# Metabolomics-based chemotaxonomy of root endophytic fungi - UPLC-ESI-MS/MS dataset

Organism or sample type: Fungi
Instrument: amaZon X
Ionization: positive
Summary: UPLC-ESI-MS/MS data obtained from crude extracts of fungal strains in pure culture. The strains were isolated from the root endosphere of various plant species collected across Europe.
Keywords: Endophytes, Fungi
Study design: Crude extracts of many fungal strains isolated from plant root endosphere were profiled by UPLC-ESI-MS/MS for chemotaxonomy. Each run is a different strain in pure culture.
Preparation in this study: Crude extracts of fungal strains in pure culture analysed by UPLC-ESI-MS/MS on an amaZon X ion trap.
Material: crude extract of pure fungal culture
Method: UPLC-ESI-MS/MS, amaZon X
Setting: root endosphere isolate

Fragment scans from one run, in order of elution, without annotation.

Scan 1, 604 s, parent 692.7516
607.318;100.0
608.257;27.0
522.272;26.5
523.301;10.0
609.302;5.1
437.285;4.0
438.210;3.4
523.022;3.1
521.717;2.0
524.373;1.5
577.356;1.3
524.089;1.2
605.522;1.1

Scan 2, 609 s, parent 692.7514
607.308;100.0
608.279;25.4
522.285;22.0
523.318;11.1
577.340;4.5
492.343;3.9
504.203;3.4
606.838;3.0
589.302;2.8
609.308;2.5
662.343;2.3
614.573;2.2
606.420;2.1
605.419;2.1
407.247;2.0
438.219;2.0
578.387;1.9
493.351;1.8
437.241;1.7
437.034;1.4
494.242;1.2
587.364;1.2
524.265;1.1
672.504;1.1
673.380;1.1
408.262;1.0

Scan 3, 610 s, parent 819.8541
549.235;100.0
789.423;28.1
550.204;28.0
563.192;8.0
790.356;7.5
551.184;5.1
577.146;4.6
565.160;4.3
790.571;4.2
791.480;3.0
581.074;2.8
578.290;2.7
619.223;2.3
375.130;2.2
460.200;2.1
702.293;1.8
432.229;1.7
564.122;1.5
566.171;1.5
700.458;1.4
801.443;1.4
559.272;1.4
618.287;1.3
452.262;1.2
347.135;1.2
560.193;1.1

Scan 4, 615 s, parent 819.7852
565.185;100.0
549.260;97.5
789.429;37.4
566.211;32.0
421.221;31.1
550.285;28.4
563.266;13.7
790.391;11.0
567.186;9.9
801.410;8.5
551.305;7.6
564.260;6.8
700.354;5.7
615.309;5.1
802.406;4.8
577.321;4.5
799.448;4.5
581.085;4.4
702.432;4.2
422.192;3.9
619.186;3.6
643.271;2.5
637.148;2.4
618.150;2.3
347.289;2.2
617.370;2.2
791.560;2.2
728.419;2.2

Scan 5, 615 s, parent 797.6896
706.418;100.0
708.362;98.7
710.324;15.0
707.483;13.6
789.427;10.6
779.429;9.8
571.248;7.6
707.196;7.0
709.387;6.4
711.405;5.7
597.311;5.1
643.390;5.0
705.498;3.5
623.242;3.5
625.293;3.3
623.421;3.1
735.399;2.7
540.242;2.6
692.300;2.6
624.237;2.6
707.959;2.6
682.422;2.4
621.254;2.3
512.190;2.2
608.186;2.0
790.415;1.8
538.349;1.8
608.464;1.6

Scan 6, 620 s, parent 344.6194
295.172;100.0
120.062;78.4
313.201;77.7
327.155;54.8
102.122;53.5
191.128;40.7
298.318;36.3
175.111;36.0
300.238;30.5
187.073;23.7
147.168;18.2
205.040;18.0
128.981;16.5
268.296;14.8
237.176;13.7
282.284;12.4
121.156;11.3
185.110;9.4
328.359;9.2
287.053;8.9
338.178;8.9
125.084;8.8
284.180;8.2
264.209;8.0
241.209;7.7
159.084;7.4
235.053;6.1
271.043;6.0

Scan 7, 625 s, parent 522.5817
184.052;100.0
504.305;77.5
505.296;26.6
185.059;4.8
506.314;3.2
186.038;1.3
485.179;1.0

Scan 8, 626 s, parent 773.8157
549.257;100.0
550.234;29.1
535.231;12.1
551.263;5.7
571.330;5.3
656.377;5.3
536.244;4.5
486.359;3.1
599.317;2.4
657.421;1.7
514.382;1.7
572.330;1.7
432.190;1.6
702.477;1.6
478.226;1.4
617.272;1.3
347.157;1.3
701.340;1.3
401.262;1.2
487.405;1.2
600.382;1.1
452.250;1.0

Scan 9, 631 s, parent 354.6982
308.169;100.0
338.225;23.2
309.151;22.2
336.198;7.1
116.078;2.7
337.187;1.6
223.074;1.1

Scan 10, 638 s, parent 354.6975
308.167;100.0
116.065;20.9
338.199;15.1
309.198;13.0
308.938;5.8
336.083;5.2
117.111;2.0
335.815;1.9
307.209;1.5
337.088;1.0

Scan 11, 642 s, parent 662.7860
577.293;100.0
492.282;33.8
578.268;27.0
493.295;16.4
579.273;4.7
576.814;2.9
407.057;2.9
407.200;2.2
494.275;1.9
408.125;1.8
491.593;1.5
408.311;1.5
406.826;1.4

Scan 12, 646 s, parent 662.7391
577.347;100.0
578.282;31.2
492.310;29.3
493.331;15.2
407.300;6.0
408.243;3.2
406.957;2.3
494.272;2.2
576.379;2.1
579.272;2.1
491.597;1.3
421.204;1.1
407.881;1.0

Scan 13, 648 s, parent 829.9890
549.232;100.0
627.378;48.6
542.348;34.3
712.423;20.7
550.228;19.7
655.373;17.3
628.390;17.1
457.289;16.9
673.350;14.0
758.427;8.9
570.281;8.2
543.387;7.6
367.100;7.4
347.162;7.3
654.381;5.7
674.337;5.6
432.236;5.2
458.326;5.1
571.278;4.6
484.289;4.5
713.413;4.1
757.414;3.9
485.243;3.8
478.214;3.7
656.279;3.7
452.273;3.5
569.288;3.4
551.249;3.1

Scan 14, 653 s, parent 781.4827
690.420;100.0
692.369;75.2
691.386;36.1
607.343;8.0
693.311;8.0
608.300;1.2

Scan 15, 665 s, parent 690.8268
605.281;100.0
606.264;32.3
520.282;26.9
521.293;17.7
607.221;6.6
435.227;4.8
522.194;4.3
520.939;2.9
436.249;2.7
434.758;2.4
519.442;1.8
437.277;1.4
604.441;1.3

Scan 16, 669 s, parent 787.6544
549.234;100.0
585.326;41.9
500.336;32.3
550.236;25.8
670.399;21.3
613.340;21.0
586.319;20.0
528.318;16.7
415.343;15.8
501.418;14.6
631.364;12.5
716.429;12.3
527.334;10.0
612.348;9.9
367.171;7.6
715.410;5.9
671.407;5.9
529.411;5.1
546.308;4.7
432.250;4.4
632.318;4.1
614.348;4.0
452.147;3.8
442.300;3.7
347.229;3.4
478.246;3.4
416.296;3.1
551.168;2.8

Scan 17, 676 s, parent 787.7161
549.248;100.0
585.357;52.1
500.329;31.7
670.432;28.3
550.228;27.6
501.325;19.0
586.363;17.1
613.379;16.5
528.282;16.2
583.387;14.0
415.338;13.6
671.451;10.3
716.428;9.8
631.405;9.5
612.326;9.4
416.275;7.7
367.181;7.4
498.306;7.3
527.351;7.2
668.429;6.8
347.227;6.4
715.485;6.3
442.317;6.0
432.250;5.8
452.217;5.5
587.328;4.7
714.426;4.5
717.384;4.0

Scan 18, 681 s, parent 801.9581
599.347;100.0
563.256;75.6
547.250;72.7
684.385;68.3
514.322;52.1
549.235;37.9
627.358;35.7
600.338;26.2
367.135;21.3
559.191;21.1
685.406;20.7
730.410;19.7
515.292;18.6
645.369;18.4
564.262;17.5
429.304;17.4
773.434;17.0
542.379;16.5
626.305;14.6
601.298;14.2
729.434;11.4
478.185;11.2
565.214;11.2
628.282;11.2
560.248;10.8
452.238;10.6
516.293;10.2
456.351;9.9

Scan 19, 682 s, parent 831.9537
549.246;100.0
785.413;86.1
629.398;49.2
544.350;42.7
786.424;39.1
714.452;27.5
630.378;25.2
550.229;25.1
545.350;19.3
572.309;19.2
459.335;17.5
657.342;16.6
656.401;13.9
715.404;10.7
571.324;10.4
675.346;9.6
573.305;9.5
760.464;8.4
759.415;7.8
658.333;7.8
432.209;7.4
787.425;7.2
486.352;6.8
460.402;6.6
347.180;6.1
590.269;5.7
367.152;5.3
742.379;5.2

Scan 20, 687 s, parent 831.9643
785.451;100.0
549.251;87.5
629.369;46.7
786.417;44.6
544.370;39.0
714.479;27.7
630.377;27.1
550.243;18.2
572.363;18.2
657.393;15.8
545.381;11.7
459.358;10.4
367.194;9.8
760.465;9.6
715.455;7.9
486.383;7.9
573.304;7.8
571.337;7.5
656.395;7.2
675.307;6.9
432.226;6.6
787.416;6.6
742.428;6.6
546.351;5.8
347.158;5.4
799.497;5.2
676.387;5.0
631.450;5.0

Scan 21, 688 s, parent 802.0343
599.325;100.0
684.385;64.9
514.326;63.3
563.251;60.5
549.251;53.0
600.308;40.4
627.306;33.9
542.310;31.0
515.316;23.0
730.432;22.3
564.281;21.5
478.168;18.6
626.401;17.2
367.199;16.7
429.280;16.3
685.436;16.1
601.320;15.6
773.422;15.5
560.309;15.2
645.365;15.2
729.391;13.7
628.363;12.6
547.271;12.5
559.271;12.2
452.232;12.1
543.352;11.8
456.330;11.3
565.194;9.4

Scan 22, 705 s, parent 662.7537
577.316;100.0
336.124;72.0
549.241;69.8
492.278;30.2
578.327;27.1
449.228;26.9
550.271;24.0
493.265;15.5
337.158;14.2
354.158;13.2
218.053;5.2
407.220;5.0
551.300;4.4
632.223;4.0
576.305;3.3
450.210;3.3
579.268;3.1
616.121;3.0
645.358;2.9
236.036;2.9
495.230;2.7
576.549;2.5
451.204;2.4
535.261;2.4
607.206;2.4
463.119;2.3
408.253;2.2
575.323;2.0

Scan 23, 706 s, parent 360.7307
268.276;100.0
341.234;20.2
269.287;17.3
343.133;8.8
342.207;8.6
243.069;7.0
331.213;5.1
149.091;4.0
299.284;4.0
229.074;4.0
315.147;3.5
230.085;3.4
191.130;3.1
299.050;3.1
344.119;2.9
250.170;2.6
327.304;2.6
272.991;2.4
189.138;2.4
288.991;2.3
316.240;2.2
249.209;2.1
200.975;2.1
317.231;2.1
248.087;2.0
150.104;2.0
135.897;2.0
130.169;1.9

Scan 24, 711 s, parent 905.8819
549.261;100.0
618.362;46.1
703.411;43.9
619.352;21.8
550.235;20.6
788.434;19.7
533.356;19.0
731.413;19.0
704.407;18.3
646.370;15.8
749.378;11.4
730.428;11.0
834.471;9.2
789.543;8.0
367.153;7.9
833.414;6.4
347.198;6.4
647.379;6.4
750.446;5.9
534.317;5.3
645.386;5.3
664.376;4.9
620.416;4.9
732.379;4.4
551.234;4.2
560.291;4.1
705.448;4.0
452.216;3.9

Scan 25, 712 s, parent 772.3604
549.252;100.0
571.354;43.0
486.369;34.5
654.384;31.8
569.354;28.8
656.406;25.4
484.368;17.5
514.285;15.4
617.396;14.4
487.325;12.7
401.303;11.4
701.445;10.9
598.350;10.7
599.363;9.8
367.118;9.1
596.367;8.9
655.369;8.8
615.285;8.7
572.359;8.6
452.260;8.2
570.396;8.0
513.404;7.5
657.342;7.3
550.289;7.0
702.416;6.8
512.297;6.6
700.349;6.0
597.333;5.9

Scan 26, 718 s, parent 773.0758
549.243;100.0
571.385;31.7
486.371;28.9
550.199;22.4
656.406;20.7
401.294;14.4
572.437;12.3
569.411;10.8
654.417;10.5
702.389;9.9
599.395;9.2
617.347;9.1
514.333;7.9
487.366;7.3
598.473;6.8
367.221;6.0
657.424;5.8
452.204;5.6
532.310;5.5
701.387;4.9
402.334;4.4
484.298;4.1
513.390;3.8
618.430;3.4
428.292;3.2
533.277;3.1
570.281;3.0
347.192;2.9

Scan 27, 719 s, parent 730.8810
645.355;100.0
646.325;38.2
492.205;19.1
647.291;13.3
599.353;10.9
546.281;7.6
407.223;6.8
600.351;6.1
500.332;5.2
493.284;5.2
486.306;2.8
627.302;2.3
547.270;2.0
528.321;1.7
435.928;1.5
533.341;1.4
685.693;1.4
644.540;1.2
514.271;1.2
491.398;1.2
601.382;1.2
628.217;1.1
506.288;1.0
529.346;1.0

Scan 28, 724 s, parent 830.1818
549.253;100.0
599.331;93.0
514.322;61.6
684.383;61.1
627.391;55.2
542.364;44.8
577.273;34.5
600.342;32.2
506.235;31.2
515.312;27.1
712.414;26.6
587.262;26.2
395.202;23.0
628.330;21.8
801.442;20.9
429.276;19.7
626.437;18.0
543.299;16.9
544.319;16.1
685.416;16.0
550.256;15.4
457.330;15.3
456.323;13.5
629.469;12.9
785.442;10.8
430.234;10.1
655.407;10.1
541.328;9.9

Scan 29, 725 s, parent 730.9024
645.353;100.0
646.355;41.4
492.198;14.7
647.385;14.0
599.411;13.3
407.229;9.4
670.346;8.0
713.188;7.7
685.217;7.3
404.317;6.3
684.159;6.0
711.167;5.6
711.358;5.4
671.304;5.3
702.386;5.1
486.256;4.7
712.002;3.7
695.309;3.6
401.295;3.5
307.193;3.5
562.312;3.3
513.206;3.3
333.190;3.3
687.301;3.2
560.249;3.1
721.153;2.8
627.384;2.7
503.150;2.7

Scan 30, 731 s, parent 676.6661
336.115;100.0
563.252;99.4
350.126;54.3
549.249;51.7
463.242;36.5
564.283;22.3
449.217;20.3
218.086;17.3
337.143;14.8
351.099;13.5
354.157;13.5
550.249;11.8
232.043;11.0
591.330;7.9
464.298;6.6
368.142;6.2
236.065;4.5
355.098;3.4
450.295;3.1
506.339;3.0
565.314;3.0
589.292;3.0
338.198;2.8
658.321;2.6
421.295;2.4
507.367;2.2
338.029;2.1
352.201;2.1

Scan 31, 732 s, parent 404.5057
376.236;100.0
387.206;29.1
377.127;20.8
386.286;18.3
293.002;17.4
345.723;14.0
369.385;12.5
346.692;11.8
328.997;11.3
385.158;10.6
333.146;9.7
380.335;9.5
216.973;8.2
394.148;7.9
346.061;7.6
377.366;7.5
357.206;7.5
287.087;7.2
385.357;7.1
310.334;7.0
164.975;7.0
273.194;6.8
384.025;6.8
299.272;6.8
137.923;6.5
341.335;6.3
256.209;6.2
400.460;6.0

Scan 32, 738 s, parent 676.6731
563.243;100.0
336.105;97.1
591.289;94.9
589.313;57.5
549.269;51.8
590.301;41.3
350.176;36.0
463.242;28.4
564.272;25.1
506.243;22.7
337.146;21.7
449.288;19.1
592.307;18.4
481.253;15.1
218.092;13.2
504.345;11.6
354.198;11.1
565.201;10.7
630.809;10.6
657.237;10.0
660.284;9.8
659.311;9.1
550.313;8.6
507.298;8.4
656.320;8.2
505.210;8.1
232.084;8.0
658.362;7.7

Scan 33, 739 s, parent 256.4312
237.146;100.0
219.173;71.0
102.057;24.1
238.264;22.0
149.052;12.7
123.100;12.2
109.116;12.1
220.256;9.9
185.068;8.9
171.101;7.1
199.095;6.2
235.959;6.2
167.213;5.9
116.131;5.8
139.104;5.7
145.167;5.5
201.140;5.2
158.204;5.0
157.116;5.0
135.062;5.0
215.043;4.8
212.991;4.4
194.963;4.2
209.210;4.2
186.152;4.1
237.840;4.0
153.111;4.0
127.115;3.7

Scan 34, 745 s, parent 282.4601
247.217;100.0
265.201;88.3
248.176;21.0
135.148;17.7
149.150;15.8
163.118;11.1
266.199;11.0
137.153;10.3
191.114;10.2
177.171;10.1
121.113;9.5
109.141;9.4
151.128;7.0
165.176;6.6
111.123;5.7
107.110;5.6
125.118;5.2
128.134;4.3
123.131;4.0
195.124;3.9
139.120;3.9
153.067;3.7
142.132;3.7
164.214;3.6
156.131;3.4
184.134;2.9
264.290;2.3
114.124;2.3

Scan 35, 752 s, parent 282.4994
247.210;100.0
265.185;89.5
248.214;21.0
135.118;16.7
149.142;16.6
177.159;16.4
163.172;15.8
121.110;11.5
266.227;11.0
191.164;9.1
123.145;6.9
165.174;6.4
151.131;6.4
198.173;5.8
153.126;5.8
128.108;5.7
184.150;5.6
142.167;5.2
114.102;5.2
137.127;5.1
139.170;4.6
107.111;4.1
226.238;3.9
167.152;3.7
156.157;3.4
170.133;3.1
209.207;3.1
212.140;3.0

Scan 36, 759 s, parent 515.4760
350.195;100.0
395.351;47.3
350.751;32.0
435.252;15.7
283.076;10.2
396.244;8.9
351.253;7.3
507.245;3.3
506.702;3.0
437.306;2.7
352.211;2.5
435.003;2.4
467.997;2.4
372.835;2.2
381.022;2.1
436.373;2.1
506.302;2.0
427.192;1.9
347.203;1.9
436.141;1.9
231.097;1.9
405.046;1.8
285.115;1.8
401.150;1.8
471.839;1.7
405.930;1.7
411.393;1.7
498.549;1.6

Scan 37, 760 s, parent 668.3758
210.135;100.0
337.110;98.3
339.140;42.6
228.115;27.4
541.315;22.1
441.197;15.8
196.065;14.6
626.262;12.4
211.137;11.2
542.229;10.7
640.333;10.3
651.256;8.1
214.085;7.6
338.111;7.3
613.272;7.0
335.041;6.0
650.345;5.8
630.354;5.5
555.236;5.4
648.244;5.4
328.085;5.2
633.456;5.1
628.431;5.0
331.930;5.0
442.135;4.8
571.272;4.8
530.147;4.6
631.291;4.6

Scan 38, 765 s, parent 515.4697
435.300;100.0
283.066;62.8
395.317;53.3
457.715;46.5
506.215;45.9
458.194;39.4
436.353;33.5
350.243;32.2
506.783;29.2
458.742;28.6
497.354;20.3
469.313;16.1
415.228;16.1
396.315;15.8
457.264;14.7
496.333;13.0
410.199;11.4
401.651;11.0
401.166;10.4
499.339;9.3
507.301;8.7
427.221;8.7
376.223;8.3
498.217;7.3
471.187;7.2
292.021;6.3
468.168;5.9
411.118;5.7

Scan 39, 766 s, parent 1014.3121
549.264;100.0
726.512;72.0
811.596;61.0
727.547;36.3
896.629;34.1
641.438;33.7
754.528;33.1
642.476;22.2
812.621;21.5
839.657;18.9
550.266;18.5
942.622;14.8
897.600;14.0
668.497;12.9
669.526;11.3
753.503;10.0
838.605;9.3
755.500;9.2
367.151;8.7
728.548;8.5
941.609;8.2
772.539;7.5
857.597;7.4
840.506;6.3
943.645;6.1
785.571;5.6
724.548;5.6
687.480;5.4

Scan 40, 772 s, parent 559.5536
540.372;100.0
539.350;79.8
479.383;49.7
439.311;38.7
541.332;35.2
486.274;34.7
542.246;18.8
301.197;17.6
440.295;13.7
323.249;12.7
549.684;11.5
543.331;11.3
486.765;11.1
296.185;10.5
437.277;10.5
502.270;10.1
515.250;9.9
410.258;9.8
501.319;9.7
551.216;9.4
344.995;9.3
513.248;9.3
406.156;9.2
461.276;9.2
557.667;8.9
514.885;8.8
187.084;7.9
514.283;7.7

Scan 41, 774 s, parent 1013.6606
549.245;100.0
726.505;98.4
811.586;71.2
641.463;66.5
754.515;48.1
727.496;47.0
896.646;35.3
812.617;34.9
550.256;27.0
642.406;25.7
839.575;22.8
857.597;21.3
753.559;19.8
668.485;19.3
755.493;18.9
942.658;17.2
669.485;16.6
897.590;16.4
724.521;13.4
840.605;12.9
809.546;12.8
772.508;12.6
838.523;12.1
941.645;10.1
725.539;7.9
894.503;6.6
347.183;6.4
943.598;6.2

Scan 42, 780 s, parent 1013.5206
726.550;100.0
549.262;71.8
811.582;70.3
641.506;67.2
727.516;37.6
812.610;31.5
754.526;28.7
642.459;26.5
896.632;25.8
839.583;21.6
550.276;18.2
753.580;14.0
668.479;13.6
755.506;13.4
838.578;13.3
772.517;12.5
669.435;11.7
857.537;11.3
942.646;10.9
897.649;10.3
941.717;9.0
724.511;7.6
809.571;7.0
785.414;6.8
840.526;6.4
347.177;6.4
858.560;6.4
432.298;5.9

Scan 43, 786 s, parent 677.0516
629.328;100.0
497.256;77.1
671.421;58.5
671.966;46.3
639.310;33.1
630.366;32.3
498.262;24.2
469.313;23.1
675.472;22.6
658.383;20.4
412.155;19.2
659.277;17.0
672.415;15.0
379.197;14.6
499.206;13.6
296.137;13.4
591.176;13.3
413.308;13.1
381.248;12.9
419.197;12.5
667.364;12.3
660.412;12.0
635.034;11.7
654.662;11.4
591.351;11.0
590.288;10.5
631.261;10.3
659.485;9.8

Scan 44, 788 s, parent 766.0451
705.320;100.0
629.358;98.5
705.831;97.6
704.812;91.1
763.528;75.9
747.311;59.2
706.284;54.1
760.444;48.7
759.533;47.6
714.432;36.2
546.466;34.4
747.834;28.4
631.488;27.4
715.479;26.2
764.535;25.8
748.312;24.1
630.378;23.6
706.831;23.6
716.465;23.0
720.370;21.4
759.840;20.1
676.342;19.5
760.924;19.3
707.380;17.6
696.304;16.5
677.859;16.0
717.515;14.8
518.467;14.0

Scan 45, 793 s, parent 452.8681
312.363;100.0
313.367;26.9
310.344;11.8
172.164;6.8
184.225;5.9
309.133;1.8
413.201;1.6
431.501;1.5
433.409;1.3
311.329;1.3
411.175;1.1

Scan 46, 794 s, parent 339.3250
321.274;100.0
303.276;35.8
199.140;14.3
255.175;10.6
233.190;9.9
269.197;8.6
241.178;8.3
322.340;7.1
213.057;6.4
157.109;5.1
283.085;5.1
135.075;4.6
209.138;4.6
171.155;4.5
223.116;4.4
227.145;4.4
185.119;4.4
107.107;4.0
163.209;4.0
153.075;3.4
195.149;3.3
304.263;3.0
296.992;2.9
251.999;2.7
221.259;2.7
265.171;2.7
149.088;2.6
219.087;2.6

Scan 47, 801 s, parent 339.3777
321.277;100.0
303.296;43.8
227.168;21.2
199.087;11.9
251.096;11.7
223.179;11.1
155.007;10.8
281.132;9.3
177.097;8.9
255.191;8.8
263.078;8.6
283.138;8.6
213.048;8.3
320.297;7.3
252.116;7.1
175.147;7.1
157.064;6.7
269.149;6.5
240.972;6.3
149.116;6.1
169.026;5.6
295.147;5.5
202.951;5.4
254.104;5.3
256.115;5.1
237.057;5.0
115.023;4.5
153.055;4.5

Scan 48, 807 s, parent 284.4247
265.203;100.0
247.229;43.9
266.159;18.0
102.119;12.2
248.226;10.6
116.134;9.8
130.051;8.9
167.142;8.7
149.113;8.0
185.140;7.9
181.096;7.6
163.159;7.5
214.170;7.3
177.184;7.1
157.083;6.9
199.087;5.8
139.070;4.8
228.212;4.3
135.099;4.0
153.085;3.8
151.159;3.6
227.062;3.5
186.201;3.4
200.245;3.2
242.116;3.1
249.292;2.8
195.089;2.8
115.098;2.8

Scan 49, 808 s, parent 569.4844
287.081;100.0
550.274;50.1
354.183;40.5
533.402;31.5
551.237;28.6
312.978;25.8
343.022;22.9
523.329;21.5
352.064;19.3
379.301;19.2
535.328;19.2
278.200;18.8
505.147;17.7
265.092;17.1
336.127;15.4
293.112;15.3
312.115;15.1
532.410;14.9
512.241;14.7
525.245;14.7
391.331;14.5
363.147;14.1
370.928;14.0
256.991;13.9
243.990;13.8
552.318;13.6
288.198;13.3
537.216;12.7

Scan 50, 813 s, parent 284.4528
265.247;100.0
247.162;54.3
266.243;21.6
185.077;19.3
248.123;14.2
102.107;12.7
116.045;10.1
213.183;8.4
240.091;8.0
242.188;7.4
111.050;6.8
170.897;5.4
127.116;4.9
139.116;4.7
182.147;4.6
164.067;4.4
264.122;4.2
227.163;4.2
270.053;4.1
180.897;3.8
156.022;3.6
167.121;3.6
183.867;3.4
143.077;3.4
237.223;3.2
144.069;2.9
135.083;2.9
165.102;2.8

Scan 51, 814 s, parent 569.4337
388.233;100.0
287.112;89.0
387.724;77.8
551.358;69.7
550.387;56.0
278.195;55.3
552.317;46.4
525.313;34.3
404.193;32.0
388.741;31.7
371.221;31.2
387.245;30.4
523.250;27.5
531.319;23.5
400.244;23.3
553.332;22.7
389.786;20.3
533.209;18.5
549.277;17.9
313.067;17.7
522.297;17.7
525.701;16.4
449.311;16.3
422.321;15.9
541.377;15.5
383.190;15.3
326.170;14.9
539.301;14.7
